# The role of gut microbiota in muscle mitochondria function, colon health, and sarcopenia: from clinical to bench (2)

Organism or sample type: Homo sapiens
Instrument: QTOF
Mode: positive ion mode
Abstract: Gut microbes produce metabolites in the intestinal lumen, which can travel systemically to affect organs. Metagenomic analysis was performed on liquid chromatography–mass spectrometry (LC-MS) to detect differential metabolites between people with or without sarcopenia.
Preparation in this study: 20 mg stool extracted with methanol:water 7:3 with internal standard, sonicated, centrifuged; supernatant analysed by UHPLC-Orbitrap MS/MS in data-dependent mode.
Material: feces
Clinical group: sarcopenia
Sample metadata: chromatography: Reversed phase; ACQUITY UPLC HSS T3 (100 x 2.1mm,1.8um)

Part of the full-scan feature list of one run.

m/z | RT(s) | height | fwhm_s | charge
186.113 | 190 | 4.0e2 | 3 | -
126.999 | 190 | 3.4e2 | 6 | -
74.932 | 190 | 3.3e2 | 5 | -
253.143 | 191 | 5.7e2 | 16 | -
127.075 | 191 | 5.5e2 | 24 | -
258.206 | 191 | 4.3e2 | 2 | -
168.081 | 191 | 3.1e2 | 2 | -
293.137 | 191 | 2.7e2 | 2 | -
477.229 | 191 | 6.1e2 | 2 | -
381.165 | 191 | 5.5e2 | 3 | -
472.275 | 191 | 5.3e2 | 2 | -
266.175 | 191 | 4.5e2 | 2 | -
171.966 | 191 | 3.7e2 | 5 | -
259.939 | 191 | 3.4e2 | 17 | -
289.939 | 191 | 3.3e2 | 12 | -
125.096 | 191 | 3.3e2 | 11 | -
209.117 | 192 | 1.3e3 | 20 | -
85.065 | 192 | 5.6e2 | 21 | -
239.127 | 192 | 4.4e2 | 24 | -
280.118 | 192 | 3.3e2 | 2 | -
260.149 | 192 | 3.1e2 | 2 | -
240.987 | 192 | 3.1e2 | 5 | -
249.111 | 192 | 5.9e2 | 14 | -
81.033 | 192 | 4.4e2 | 23 | -
157.974 | 192 | 3.5e2 | 13 | -
135.081 | 192 | 3.1e2 | 12 | -
80.948 | 192 | 3.0e2 | 5 | -
235.095 | 192 | 2.8e2 | 7 | -
243.114 | 193 | 1.2e3 | 4 | -
262.119 | 193 | 1.2e3 | 3 | -
191.022 | 193 | 2.8e2 | 4 | -
378.214 | 193 | 7.0e2 | 2 | -
322.248 | 193 | 4.6e2 | 2 | -
107.086 | 193 | 4.3e2 | 13 | -
114.092 | 193 | 3.6e2 | 11 | -
67.054 | 193 | 3.4e2 | 9 | -
279.170 | 194 | 9.3e2 | 3 | -
325.137 | 194 | 7.4e2 | 3 | -
347.121 | 194 | 5.1e2 | 2 | -
655.275 | 194 | 3.5e2 | 5 | -
295.115 | 194 | 3.3e2 | 4 | -
113.963 | 194 | 3.2e2 | 5 | -
446.258 | 194 | 9.1e2 | 2 | -
451.214 | 194 | 7.4e2 | 3 | -
611.250 | 194 | 5.6e2 | 3 | -
453.209 | 195 | 1.4e3 | 3 | -
415.253 | 195 | 1.4e3 | 2 | -
165.091 | 195 | 9.5e2 | 18 | -
128.107 | 195 | 7.7e2 | 3 | -
309.167 | 195 | 6.1e2 | 2 | -
385.152 | 195 | 5.7e2 | 2 | -
173.165 | 195 | 5.1e2 | 2 | -
325.161 | 195 | 3.7e2 | 2 | -
295.153 | 195 | 3.0e2 | 5 | -
179.107 | 196 | 3.8e2 | 15 | -
239.088 | 196 | 3.7e2 | 4 | -
111.080 | 196 | 3.4e2 | 3 | -
181.122 | 196 | 3.0e2 | 2 | -
105.070 | 196 | 2.8e2 | 4 | -
269.137 | 196 | 7.9e2 | 14 | -
240.196 | 196 | 7.6e2 | 2 | -
332.217 | 196 | 4.7e2 | 4 | -
281.136 | 196 | 4.6e2 | 7 | -
283.114 | 196 | 4.4e2 | 17 | -
223.134 | 196 | 3.6e2 | 6 | -
241.143 | 196 | 3.3e2 | 6 | -
211.133 | 197 | 1.2e3 | 14 | -
251.126 | 197 | 1.0e3 | 3 | -
193.122 | 197 | 9.8e2 | 2 | -
133.101 | 197 | 5.9e2 | 2 | -
283.153 | 197 | 3.7e2 | 3 | -
279.121 | 197 | 3.5e2 | 5 | -
225.148 | 197 | 2.9e2 | 3 | -
221.117 | 197 | 2.9e2 | 3 | -
270.132 | 197 | 1.2e3 | 2 | -
282.191 | 197 | 8.2e2 | 2 | -
338.967 | 197 | 5.1e2 | 33 | -
126.022 | 197 | 3.4e2 | 5 | -
137.060 | 198 | 5.2e2 | 3 | -
273.136 | 199 | 4.8e2 | 2 | -
80.948 | 199 | 3.0e2 | 2 | -
68.995 | 199 | 2.5e2 | 5 | -
141.006 | 200 | 3.4e2 | 4 | -
521.255 | 200 | 9.3e2 | 3 | -
516.299 | 200 | 8.5e2 | 3 | -
272.937 | 200 | 2.5e2 | 5 | -
156.101 | 202 | 1.0e3 | 3 | -
210.110 | 202 | 9.3e2 | 3 | -
138.092 | 202 | 6.4e2 | 4 | -
309.180 | 202 | 4.6e2 | 2 | -
197.019 | 202 | 4.4e2 | 2 | -
232.028 | 202 | 4.0e2 | 2 | -
346.212 | 202 | 8.1e2 | 4 | -
347.122 | 203 | 4.2e2 | 2 | -
285.130 | 203 | 4.1e2 | 2 | -
497.235 | 203 | 1.2e3 | 3 | -
459.279 | 203 | 6.0e2 | 2 | -
490.285 | 203 | 5.4e2 | 2 | -
178.150 | 204 | 5.5e2 | 3 | -
329.070 | 204 | 4.5e2 | 3 | -
